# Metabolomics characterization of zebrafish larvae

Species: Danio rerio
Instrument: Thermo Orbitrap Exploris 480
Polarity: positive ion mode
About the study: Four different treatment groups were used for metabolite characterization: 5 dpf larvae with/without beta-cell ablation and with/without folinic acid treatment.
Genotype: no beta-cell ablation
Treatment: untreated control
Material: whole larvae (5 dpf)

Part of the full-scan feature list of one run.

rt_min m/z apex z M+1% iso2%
7.19 304.114 1.7e5 - - -
7.19 233.077 1.7e5 - - -
7.19 391.158 1.4e5 - - -
7.19 335.091 1.2e5 - - -
7.19 488.271 1.2e5 - - -
7.19 304.010 1.2e5 - - -
7.19 538.251 1.1e5 - - -
7.19 360.140 1.0e5 - - -
7.20 475.240 8.4e5 1 22 -
7.20 233.150 5.1e5 - - -
7.20 374.131 4.8e5 - - -
7.20 263.087 3.8e5 - - -
7.20 122.093 3.1e5 - - -
7.20 279.156 3.1e5 - - -
7.20 319.100 3.0e5 - - -
7.20 384.115 2.8e5 - - -
7.20 156.032 2.7e5 - - -
7.20 302.121 2.2e5 - - -
7.20 457.112 2.0e5 - - -
7.20 346.197 1.9e5 - - -
7.20 252.073 1.6e5 - - -
7.20 302.211 1.6e5 - - -
7.20 178.059 1.4e5 - - -
7.20 74.024 1.4e5 - - -
7.20 126.104 1.1e5 - - -
7.20 478.157 1.1e5 - - -
7.20 252.109 1.0e5 - - -
7.20 270.107 9.0e4 - - -
7.21 134.056 8.2e5 - - -
7.21 199.044 8.1e5 - - -
7.21 364.129 6.6e5 - - -
7.21 347.094 5.7e5 - - -
7.21 788.367 4.6e5 1 40 -
7.21 206.066 4.0e5 - - -
7.21 802.383 3.3e5 1 37 -
7.21 229.105 3.1e5 - - -
7.21 318.166 2.9e5 - - -
7.21 530.246 2.6e5 1 26 -
7.21 117.030 2.0e5 - - -
7.21 197.078 1.9e5 - - -
7.21 363.126 1.4e5 - - -
7.21 360.126 1.4e5 - - -
7.21 346.090 1.3e5 - - -
7.21 377.242 1.3e5 - - -
7.21 343.160 1.2e5 - - -
7.21 501.229 1.1e5 - - -
7.21 94.045 9.4e4 - - -
7.22 311.124 7.2e5 1 15 -
7.22 458.225 4.6e5 1 22 -
7.22 378.205 3.1e5 - - -
7.22 473.224 3.0e5 1 19 -
7.22 555.278 2.7e5 - - -
7.22 279.101 2.2e5 - - -
7.22 401.061 1.6e5 - - -
7.22 548.817 1.2e5 2 65 -
7.22 677.338 1.1e5 - - -
7.22 403.219 1.1e5 - - -
7.22 557.151 1.0e5 - - -
7.22 318.123 1.0e5 - - -
7.22 415.219 9.3e4 - - -
7.23 288.142 6.6e5 - - -
7.23 141.066 6.5e5 1 9 -
7.23 679.345 6.4e5 - - -
7.23 138.055 5.0e5 - - -
7.23 390.187 4.7e5 - - -
7.23 556.261 4.5e5 1 29 -
7.23 305.098 4.3e5 - - -
7.23 461.224 3.9e5 - - -
7.23 213.123 3.7e5 - - -
7.23 175.108 3.1e5 - - -
7.23 74.096 2.9e5 - - -
7.23 678.342 2.8e5 - - -
7.23 274.092 2.1e5 - - -
7.23 703.168 2.0e5 - - -
7.23 546.277 1.9e5 - - -
7.23 372.151 1.7e5 - - -
7.23 604.282 1.4e5 - - -
7.23 523.163 1.0e5 - - -
7.23 377.142 1.0e5 - - -
7.23 435.608 9.1e4 - - -
7.23 333.085 8.9e4 - - -
7.23 287.138 8.7e4 - - -
7.24 362.085 5.2e5 - - -
7.24 358.197 4.7e5 1 17 -
7.24 310.113 3.9e5 - - -
7.24 304.137 3.4e5 - - -
7.24 190.107 3.4e5 - - -
7.24 551.245 3.3e5 - - -
7.24 587.267 3.3e5 1 34 -
7.24 274.175 3.2e5 - - -
7.24 187.108 2.9e5 - - -
7.24 292.125 2.0e5 - - -
7.24 630.071 2.0e5 - - -
7.24 462.220 1.9e5 1 36 -
7.24 210.062 1.9e5 - - -
7.24 725.168 1.6e5 - - -
7.24 376.172 1.5e5 - - -
7.24 842.425 1.4e5 1 72 -
7.24 550.242 1.3e5 - - -
7.24 292.103 1.3e5 - - -
7.24 375.115 1.2e5 - - -
7.24 429.234 1.2e5 - - -
7.24 170.092 1.1e5 - - -
7.24 590.267 1.1e5 - - -
7.24 228.062 9.5e4 - - -
7.24 346.111 9.5e4 - - -
7.24 539.319 8.8e4 - - -
7.25 186.076 8.0e5 - - -
7.25 214.163 7.8e5 - - -
7.25 628.137 7.1e5 - - -
7.25 362.193 5.3e5 - - -
7.25 625.116 5.1e5 1 19 -
7.25 121.081 4.3e5 - - -
7.25 383.122 3.3e5 - - -
7.25 723.153 2.9e5 - - -
7.25 184.027 2.6e5 - - -
7.25 343.198 2.4e5 - - -
7.25 117.068 2.2e5 - - -
7.25 627.135 2.0e5 - - -
7.25 195.100 1.6e5 - - -
7.25 213.160 1.3e5 - - -
7.25 447.209 1.2e5 - - -
7.25 215.103 1.2e5 - - -
7.25 146.075 1.1e5 - - -
7.25 168.066 1.0e5 - - -
7.25 146.064 1.0e5 - - -
7.25 297.032 1.0e5 - - -
7.25 361.082 9.7e4 - - -
7.25 208.064 9.6e4 - - -
7.25 372.096 9.6e4 - - -
7.26 173.021 5.7e5 - - -
7.26 98.984 4.3e5 - - -
7.26 174.015 3.8e5 - - -
7.26 176.031 3.6e5 - - -
7.26 393.137 2.9e5 - - -
7.26 213.111 2.6e5 - - -
7.26 532.262 2.6e5 1 33 -
7.26 245.113 2.4e5 - - -
7.26 394.140 2.3e5 - - -
7.26 391.182 2.1e5 - - -
7.26 75.076 2.1e5 - - -
7.26 302.171 1.8e5 - - -
7.26 134.118 1.5e5 - - -
7.26 191.042 1.4e5 - - -
7.26 398.142 1.4e5 - - -
7.26 415.058 1.2e5 - - -
7.26 568.138 8.9e4 - - -
7.28 261.091 8.3e5 - - -
7.28 375.188 6.9e5 - - -
7.28 379.181 6.5e5 - - -
7.28 324.059 6.1e5 - - -
7.28 615.155 5.7e5 1 28 -
7.28 414.127 5.5e5 - - -
7.28 276.144 5.5e5 - - -
7.28 265.085 5.1e5 - - -
7.28 453.235 4.4e5 - - -
7.28 227.103 3.6e5 - - -
7.28 471.149 3.1e5 - - -
7.28 297.108 3.0e5 - - -
7.28 204.098 2.8e5 - - -
7.28 272.161 2.7e5 - - -
7.28 130.086 2.7e5 - - -
7.28 176.113 2.3e5 - - -
7.28 336.135 2.2e5 - - -
7.28 499.282 2.0e5 2 73 -
7.28 378.178 1.9e5 - - -
7.28 279.093 1.8e5 - - -
7.28 174.149 1.7e5 - - -
7.28 334.161 1.6e5 - - -
7.28 432.084 1.4e5 - - -
7.28 325.043 1.4e5 - - -
7.28 273.102 1.2e5 - - -
7.28 560.267 1.1e5 - - -
7.28 191.103 1.1e5 - - -
7.28 548.257 1.0e5 - - -
7.28 158.092 1.0e5 - - -
7.28 260.087 9.2e4 - - -
7.28 286.176 8.9e4 - - -
7.29 84.044 7.6e5 - - -
7.29 89.055 6.3e5 - - -
7.29 227.167 5.7e5 - - -
7.29 343.098 4.4e5 - - -
7.29 176.092 4.3e5 - - -
7.29 363.076 4.1e5 - - -
7.29 414.235 3.9e5 - - -
7.29 335.064 2.5e5 - - -
7.29 284.080 2.4e5 - - -
7.29 398.203 2.2e5 - - -
7.29 262.086 2.1e5 - - -
7.29 361.172 2.1e5 - - -
7.29 427.061 1.9e5 - - -
7.29 213.054 1.9e5 - - -
7.29 330.073 1.4e5 - - -
7.29 542.312 1.3e5 - - -
7.29 146.027 1.2e5 - - -
7.29 146.051 1.1e5 - - -
7.29 164.074 1.0e5 - - -
7.29 189.087 9.2e4 - - -
7.29 542.186 8.7e4 - - -
7.30 246.145 6.4e5 - - -
